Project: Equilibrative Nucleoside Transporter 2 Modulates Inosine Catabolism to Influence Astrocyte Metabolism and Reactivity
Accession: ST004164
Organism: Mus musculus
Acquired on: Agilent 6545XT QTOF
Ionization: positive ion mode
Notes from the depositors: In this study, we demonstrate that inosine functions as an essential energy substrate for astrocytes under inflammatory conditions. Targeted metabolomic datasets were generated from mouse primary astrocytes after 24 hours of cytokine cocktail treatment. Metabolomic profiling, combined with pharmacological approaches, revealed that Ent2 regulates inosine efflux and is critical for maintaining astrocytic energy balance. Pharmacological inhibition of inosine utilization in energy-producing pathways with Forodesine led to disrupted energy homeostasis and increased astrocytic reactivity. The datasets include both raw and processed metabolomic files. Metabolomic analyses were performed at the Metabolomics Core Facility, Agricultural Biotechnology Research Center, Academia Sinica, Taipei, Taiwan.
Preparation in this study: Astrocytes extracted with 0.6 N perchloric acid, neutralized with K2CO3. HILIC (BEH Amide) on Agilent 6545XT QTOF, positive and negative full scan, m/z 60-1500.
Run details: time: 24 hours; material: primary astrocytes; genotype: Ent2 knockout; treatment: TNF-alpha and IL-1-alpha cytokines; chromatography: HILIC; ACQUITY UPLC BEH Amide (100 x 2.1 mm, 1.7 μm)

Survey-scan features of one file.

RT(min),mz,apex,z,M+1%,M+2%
7.61,831.417,1.1e3,-,-,-
7.61,720.931,1.1e3,-,-,-
7.61,1000.894,1.1e3,1,96,48
7.61,721.360,1.1e3,-,-,-
7.61,712.788,1.1e3,1,44,-
7.61,858.247,9.4e2,3,149,-
7.61,832.420,9.4e2,-,-,-
7.61,1001.697,9.2e2,1,83,-
7.61,713.648,9.1e2,-,-,-
7.61,1005.495,8.8e2,-,-,-
7.61,1029.694,8.6e2,1,52,-
7.61,736.214,8.3e2,-,-,-
7.61,716.217,7.8e2,-,-,-
7.61,1013.897,7.1e2,1,40,-
7.61,1005.896,7.0e2,-,-,-
7.61,1014.300,6.8e2,-,-,-
7.61,1014.099,6.7e2,-,-,-
7.61,736.356,5.9e2,-,-,-
7.61,1030.495,5.8e2,-,-,-
7.61,834.246,5.7e2,3,148,-
7.61,1241.125,5.7e2,-,-,-
7.61,862.582,5.6e2,3,91,-
7.61,1014.699,5.5e2,-,-,-
7.61,724.360,5.4e2,-,-,-
7.61,1034.894,5.4e2,-,-,-
7.61,1009.300,5.4e2,-,-,-
7.61,720.789,5.3e2,-,-,-
7.61,739.501,5.2e2,-,-,-
7.61,626.941,5.1e2,-,-,-
7.61,1026.290,5.0e2,-,-,-
7.61,1006.097,4.8e2,-,-,-
7.61,1247.121,4.8e2,-,-,-
7.61,730.795,4.8e2,-,-,-
7.61,721.788,4.6e2,-,-,-
7.61,626.690,4.6e2,-,-,-
7.61,1246.872,4.5e2,2,111,-
7.61,731.080,4.4e2,-,-,-
7.61,1009.100,4.3e2,-,-,-
7.61,624.569,4.3e2,-,-,-
7.61,1000.695,4.2e2,-,-,-
7.61,844.747,4.0e2,3,137,-
7.61,871.245,3.8e2,3,93,-
7.61,235.060,3.7e2,-,-,-
7.61,427.376,3.5e2,-,-,-
7.62,1001.094,1.6e3,1,71,-
7.62,624.193,1.4e3,-,-,-
7.62,1001.496,1.3e3,1,98,-
7.62,735.928,1.3e3,-,-,-
7.62,1030.094,1.1e3,-,-,-
7.62,1030.293,8.7e2,-,-,-
7.62,841.418,8.3e2,-,-,-
7.62,724.790,8.3e2,-,-,-
7.62,724.647,8.2e2,-,-,-
7.62,840.918,8.2e2,3,166,-
7.62,1005.694,8.2e2,-,-,-
7.62,721.645,7.2e2,-,-,-
7.62,735.785,7.0e2,-,-,-
7.62,724.932,6.6e2,-,-,-
7.62,1005.294,6.5e2,-,-,-
7.62,844.915,5.8e2,3,100,-
7.62,858.079,5.7e2,3,242,-
7.62,837.917,5.6e2,3,89,-
7.62,862.748,5.3e2,-,-,-
7.62,718.499,5.2e2,-,-,-
7.62,871.746,4.8e2,-,-,-
7.62,1029.492,4.6e2,-,-,-
7.62,730.938,4.6e2,-,-,-
7.62,1009.499,4.5e2,-,-,-
7.62,715.788,4.5e2,-,-,-
7.62,1008.897,4.2e2,1,76,-
7.62,718.642,4.2e2,-,-,-
7.62,1045.689,3.6e2,-,-,-
7.62,855.578,3.3e2,-,-,-
7.62,875.910,3.3e2,-,-,-
7.62,747.213,2.8e2,-,-,-
7.63,621.946,1.1e3,-,-,-
7.63,724.504,6.3e2,-,-,-
7.63,715.933,5.5e2,-,-,-
7.63,1013.094,3.1e2,-,-,-
7.63,111.044,2.8e2,-,-,-
7.63,876.078,2.5e2,-,-,-
7.64,716.359,6.5e2,-,-,-
7.64,258.110,3.3e2,-,-,-
7.64,779.430,3.0e2,-,-,-
7.65,552.507,5.3e2,-,-,-
7.67,124.076,4.4e2,-,-,-
7.67,112.076,2.4e2,-,-,-
7.69,73.085,5.0e2,-,-,-
7.69,101.060,3.3e2,-,-,-
7.71,129.101,3.7e2,-,-,-
7.71,195.122,2.3e2,-,-,-
7.71,143.154,3.3e2,-,-,-
7.72,109.064,4.8e2,-,-,-
7.72,831.087,3.8e2,-,-,-
7.72,99.099,3.4e2,-,-,-
7.73,712.363,9.5e2,-,-,-
7.73,712.076,8.6e2,-,-,-
7.73,830.755,5.3e2,-,-,-
7.73,623.319,5.0e2,-,-,-
7.73,830.586,3.7e2,3,99,-
